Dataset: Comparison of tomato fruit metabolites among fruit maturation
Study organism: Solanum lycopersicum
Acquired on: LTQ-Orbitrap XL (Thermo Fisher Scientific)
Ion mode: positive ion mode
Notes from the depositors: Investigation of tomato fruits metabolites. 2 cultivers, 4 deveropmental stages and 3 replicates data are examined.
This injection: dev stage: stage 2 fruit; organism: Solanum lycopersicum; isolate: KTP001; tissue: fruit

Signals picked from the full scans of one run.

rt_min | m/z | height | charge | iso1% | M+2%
3.91 | 327.081 | 6.7e4 | - | - | -
3.91 | 137.096 | 4.9e4 | - | - | -
3.91 | 311.124 | 4.7e4 | - | - | -
3.94 | 213.149 | 3.9e4 | - | - | -
3.94 | 578.204 | 3.5e4 | - | - | -
3.97 | 199.243 | 6.2e4 | - | - | -
3.97 | 578.114 | 3.4e4 | - | - | -
3.97 | 171.138 | 3.3e4 | - | - | -
4.03 | 578.305 | 4.0e4 | - | - | -
4.03 | 578.124 | 3.8e4 | - | - | -
4.03 | 578.318 | 3.2e4 | - | - | -
4.06 | 199.241 | 6.7e4 | - | - | -
4.06 | 327.071 | 6.6e4 | - | - | -
4.09 | 109.065 | 5.5e4 | - | - | -
4.09 | 578.172 | 3.9e4 | - | - | -
4.12 | 125.986 | 1.4e5 | - | - | -
4.15 | 111.080 | 5.7e4 | - | - | -
4.15 | 350.217 | 3.4e4 | - | - | -
4.19 | 134.987 | 7.4e4 | - | - | -
4.19 | 171.102 | 7.2e4 | - | - | -
4.19 | 436.342 | 5.4e4 | 1 | 25 | -
4.19 | 109.101 | 4.6e4 | - | - | -
4.19 | 327.085 | 3.5e4 | - | - | -
4.19 | 578.257 | 3.3e4 | - | - | -
4.22 | 578.269 | 4.1e4 | - | - | -
4.22 | 121.101 | 3.7e4 | - | - | -
4.22 | 578.286 | 3.6e4 | - | - | -
4.22 | 578.337 | 3.2e4 | - | - | -
4.25 | 204.123 | 4.7e4 | - | - | -
4.25 | 578.480 | 3.3e4 | - | - | -
4.25 | 578.350 | 3.3e4 | - | - | -
4.28 | 199.243 | 7.1e4 | - | - | -
4.31 | 578.366 | 3.6e4 | - | - | -
4.34 | 115.039 | 3.2e4 | - | - | -
4.37 | 578.416 | 3.8e4 | - | - | -
4.40 | 327.067 | 4.7e4 | - | - | -
4.43 | 199.181 | 6.1e4 | - | - | -
4.46 | 103.095 | 7.6e4 | - | - | -
4.49 | 284.018 | 4.0e4 | - | - | -
4.49 | 578.330 | 4.0e4 | - | - | -
4.61 | 232.154 | 4.5e4 | - | - | -
4.64 | 187.126 | 4.3e4 | - | - | -
4.68 | 155.107 | 8.1e4 | - | - | -
4.68 | 182.985 | 7.7e4 | - | - | -
4.68 | 239.139 | 6.2e4 | - | - | -
4.68 | 318.155 | 4.7e4 | - | - | -
4.68 | 181.086 | 4.7e4 | - | - | -
4.68 | 215.128 | 4.6e4 | - | - | -
4.71 | 248.149 | 2.0e5 | - | - | -
4.71 | 199.244 | 7.5e4 | - | - | -
4.71 | 124.039 | 3.6e4 | - | - | -
4.74 | 578.410 | 3.9e4 | - | - | -
4.77 | 578.147 | 3.5e4 | - | - | -
4.80 | 262.128 | 8.1e4 | - | - | -
4.80 | 578.226 | 5.8e4 | - | - | -
4.86 | 578.080 | 3.7e4 | - | - | -
4.89 | 631.198 | 1.7e5 | 1 | 28 | -
4.89 | 135.102 | 9.7e4 | - | - | -
4.89 | 469.145 | 9.1e4 | 1 | 23 | -
4.92 | 578.401 | 3.6e4 | - | - | -
4.95 | 199.246 | 6.9e4 | - | - | -
4.99 | 578.385 | 4.2e4 | - | - | -
4.99 | 578.316 | 3.8e4 | - | - | -
5.02 | 115.075 | 5.7e4 | - | - | -
5.02 | 578.366 | 3.3e4 | - | - | -
5.05 | 158.081 | 7.4e4 | - | - | -
5.05 | 236.059 | 6.5e4 | - | - | -
5.08 | 204.087 | 1.6e5 | - | - | -
5.08 | 327.055 | 5.9e4 | - | - | -
5.11 | 199.247 | 7.3e4 | - | - | -
5.11 | 186.076 | 5.1e4 | - | - | -
5.11 | 578.233 | 4.6e4 | - | - | -
5.14 | 577.983 | 5.6e4 | - | - | -
5.14 | 327.069 | 4.0e4 | - | - | -
5.17 | 346.222 | 3.6e4 | - | - | -
5.17 | 578.001 | 3.3e4 | - | - | -
5.23 | 235.185 | 3.4e4 | - | - | -
5.26 | 332.134 | 1.3e5 | 1 | 17 | -
5.26 | 176.107 | 6.0e4 | - | - | -
5.26 | 306.191 | 3.7e4 | - | - | -
5.29 | 199.249 | 6.8e4 | - | - | -
5.38 | 578.107 | 4.3e4 | - | - | -
5.41 | 327.044 | 3.7e4 | - | - | -
5.44 | 261.144 | 5.5e4 | - | - | -
5.47 | 327.023 | 4.5e4 | - | - | -
5.47 | 290.196 | 4.3e4 | - | - | -
5.49 | 312.130 | 1.0e5 | 1 | 17 | -
5.49 | 578.355 | 3.5e4 | - | - | -
5.52 | 327.037 | 6.8e4 | - | - | -
5.52 | 578.437 | 4.3e4 | - | - | -
5.52 | 578.448 | 3.5e4 | - | - | -
5.55 | 578.290 | 4.1e4 | - | - | -
5.61 | 578.312 | 4.0e4 | - | - | -
5.61 | 142.098 | 3.2e4 | - | - | -
5.63 | 298.176 | 1.3e5 | 1 | 13 | -
5.63 | 217.107 | 3.4e4 | - | - | -
5.66 | 266.186 | 5.5e4 | - | - | -
5.66 | 578.057 | 4.3e4 | - | - | -
5.66 | 370.172 | 4.3e4 | - | - | -
5.66 | 577.949 | 3.6e4 | - | - | -
